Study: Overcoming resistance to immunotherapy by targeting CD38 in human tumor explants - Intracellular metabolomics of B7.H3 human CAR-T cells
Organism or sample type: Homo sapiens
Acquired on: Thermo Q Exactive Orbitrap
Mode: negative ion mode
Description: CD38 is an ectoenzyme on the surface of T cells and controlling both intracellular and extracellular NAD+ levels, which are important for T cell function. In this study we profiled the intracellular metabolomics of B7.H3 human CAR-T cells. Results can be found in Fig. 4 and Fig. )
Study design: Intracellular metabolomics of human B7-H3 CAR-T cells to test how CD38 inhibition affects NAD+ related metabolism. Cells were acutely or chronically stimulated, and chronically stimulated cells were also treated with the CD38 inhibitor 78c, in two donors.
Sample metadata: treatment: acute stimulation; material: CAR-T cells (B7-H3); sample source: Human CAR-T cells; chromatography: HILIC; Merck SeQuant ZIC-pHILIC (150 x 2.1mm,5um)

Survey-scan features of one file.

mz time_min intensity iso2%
179.046 3.13 1.1e6 -
139.051 3.13 8.7e5 -
265.130 3.13 2.3e5 -
338.099 3.13 2.2e5 -
289.049 3.13 1.9e5 -
279.062 3.13 1.7e5 -
142.051 3.13 1.6e5 -
206.093 3.13 1.5e5 -
375.031 3.15 2.7e5 -
176.020 3.17 3.3e5 -
307.057 3.17 1.5e5 -
181.025 3.19 3.3e5 -
198.040 3.21 1.1e6 -
253.046 3.21 1.1e6 -
256.046 3.21 7.7e5 -
123.902 3.21 5.7e5 -
161.045 3.21 4.9e5 -
251.067 3.21 2.2e5 -
105.936 3.21 2.2e5 -
130.931 3.21 2.0e5 -
249.051 3.21 1.8e5 -
125.900 3.21 1.8e5 -
176.056 3.21 1.5e5 -
214.035 3.23 3.9e5 -
337.115 3.23 3.1e5 -
285.025 3.23 2.3e5 -
114.936 3.23 1.8e5 -
165.030 3.27 5.3e5 -
280.902 3.27 1.5e5 -
199.024 3.29 4.7e5 -
170.045 3.29 2.5e5 -
320.895 3.29 2.0e5 -
212.056 3.31 1.1e6 -
197.056 3.31 3.1e5 -
138.056 3.31 2.3e5 -
152.035 3.31 2.3e5 -
168.066 3.33 7.2e5 -
223.024 3.33 4.3e5 -
226.035 3.35 7.8e5 -
154.051 3.35 3.7e5 -
150.056 3.35 1.8e5 -
182.046 3.37 8.1e5 -
264.099 3.37 1.6e5 -
257.030 3.39 8.3e5 -
207.041 3.39 4.4e5 -
185.056 3.39 3.5e5 -
180.030 3.39 1.9e5 -
170.009 3.39 1.9e5 -
208.048 3.39 1.8e5 -
166.998 3.41 1.2e6 -
217.028 3.41 6.0e5 -
270.073 3.41 4.4e5 -
217.035 3.41 3.6e5 -
194.057 3.41 3.6e5 -
203.067 3.41 2.3e5 -
260.041 3.41 2.1e5 -
135.030 3.43 8.1e5 -
89.024 3.43 6.2e5 -
117.019 3.44 7.1e5 -
124.991 3.46 6.2e5 -
161.009 3.46 3.8e5 -
168.999 3.46 3.6e5 -
71.014 3.46 2.5e5 -
238.072 3.46 1.7e5 -
139.076 3.48 4.4e5 -
168.030 3.48 3.7e5 -
119.035 3.52 2.0e5 -
232.924 3.54 6.8e5 -
254.078 3.54 5.5e5 -
355.067 3.54 1.8e5 -
87.045 3.56 8.3e5 -
167.046 3.56 8.1e5 -
284.041 3.58 6.8e5 -
325.020 3.58 2.3e5 -
270.061 3.58 1.7e5 -
200.056 3.60 5.2e5 -
283.057 3.60 4.5e5 -
305.044 3.60 1.9e5 -
189.040 3.60 1.7e5 -
203.019 3.62 3.6e5 -
370.868 3.62 2.6e5 -
335.099 3.62 1.9e5 -
211.036 3.64 1.6e5 -
145.052 3.66 1.1e6 -
163.062 3.66 9.1e5 -
148.051 3.66 7.1e5 -
126.019 3.66 4.3e5 -
177.078 3.66 3.4e5 -
186.078 3.66 3.4e5 -
108.020 3.66 2.8e5 -
149.047 3.66 2.6e5 -
179.057 3.66 2.2e5 -
135.067 3.66 2.0e5 -
160.063 3.66 1.8e5 -
190.073 3.66 1.8e5 -
205.073 3.66 1.7e5 -
180.077 3.66 1.5e5 -
121.052 3.68 8.5e5 -
171.067 3.68 8.3e5 -
175.062 3.68 4.6e5 -
118.041 3.68 4.6e5 -
159.067 3.68 4.6e5 -
147.067 3.68 4.1e5 -
221.030 3.68 4.1e5 -
125.072 3.68 3.5e5 -
189.078 3.68 3.3e5 -
172.062 3.68 3.0e5 -
350.051 3.68 2.9e5 -
183.041 3.68 2.5e5 -
216.089 3.68 2.5e5 -
166.062 3.68 2.3e5 -
173.083 3.68 2.3e5 -
292.891 3.68 2.2e5 -
420.991 3.68 2.2e5 -
359.035 3.68 2.1e5 -
230.104 3.68 1.5e5 -
212.094 3.68 1.5e5 -
191.093 3.68 1.5e5 -
243.050 3.70 1.0e6 -
225.051 3.70 7.0e5 -
111.056 3.70 6.0e5 -
130.041 3.70 4.5e5 -
315.046 3.70 3.5e5 -
299.040 3.70 2.8e5 -
313.056 3.70 2.5e5 -
243.099 3.70 1.7e5 -
367.078 3.70 1.5e5 -
310.901 3.70 1.5e5 -
393.023 3.74 1.7e5 -
157.014 3.76 1.6e5 -
73.029 3.77 7.6e5 -
115.003 3.77 6.6e5 -
359.043 3.77 2.9e5 -
203.002 3.77 1.8e5 -
336.083 3.79 2.2e5 -
251.912 3.79 2.0e5 -
124.040 3.79 1.7e5 -
87.009 3.81 5.0e5 -
124.004 3.81 4.6e5 -
204.051 3.81 3.3e5 -
83.014 3.81 3.1e5 -
94.977 3.81 1.7e5 -
168.078 3.81 1.6e5 -
194.049 3.83 8.7e5 -
258.061 3.83 5.2e5 -
133.991 3.83 4.8e5 -
247.045 3.85 3.9e5 -
153.030 3.87 9.0e5 -
228.051 3.87 9.0e5 -
213.051 3.89 7.5e5 -
339.083 3.89 1.8e5 -
224.020 3.93 6.8e5 -
185.009 3.95 7.4e5 -
182.093 3.95 2.0e5 -
194.045 3.97 1.1e6 -
277.056 3.97 2.6e5 -
164.035 3.97 1.8e5 -
255.051 3.97 1.7e5 -
123.050 4.01 1.7e5 -
125.035 4.03 4.7e5 -
241.046 4.04 5.2e5 -
243.099 4.04 1.8e5 -
153.060 4.04 1.5e5 -
138.987 4.04 1.5e5 -
115.040 4.06 6.6e5 -
281.077 4.06 1.5e5 -
171.067 4.08 1.2e6 -
163.062 4.08 1.1e6 -
148.051 4.08 1.1e6 -
157.052 4.08 9.6e5 -
118.041 4.08 9.0e5 -
133.052 4.08 8.4e5 -
192.033 4.08 7.7e5 -
136.051 4.08 7.6e5 -
175.062 4.08 7.4e5 -
130.041 4.08 7.2e5 -
147.067 4.08 6.1e5 -
189.078 4.08 5.3e5 -
198.078 4.08 4.2e5 -
177.078 4.08 4.0e5 -
172.062 4.08 3.7e5 -
225.089 4.08 3.5e5 -
179.057 4.08 3.4e5 -
200.094 4.08 3.4e5 -
201.078 4.08 3.4e5 -
146.072 4.08 3.2e5 -
144.056 4.08 3.0e5 -
191.093 4.08 2.8e5 -
108.033 4.08 2.5e5 -
160.063 4.08 2.4e5 -
190.073 4.08 2.2e5 -
205.073 4.08 2.1e5 -
188.057 4.08 2.0e5 -
174.078 4.08 2.0e5 -
212.094 4.08 1.9e5 -
176.083 4.08 1.7e5 -
242.104 4.08 1.6e5 -
192.077 4.08 1.5e5 -
170.045 4.12 1.2e6 -
486.136 4.12 6.5e5 -
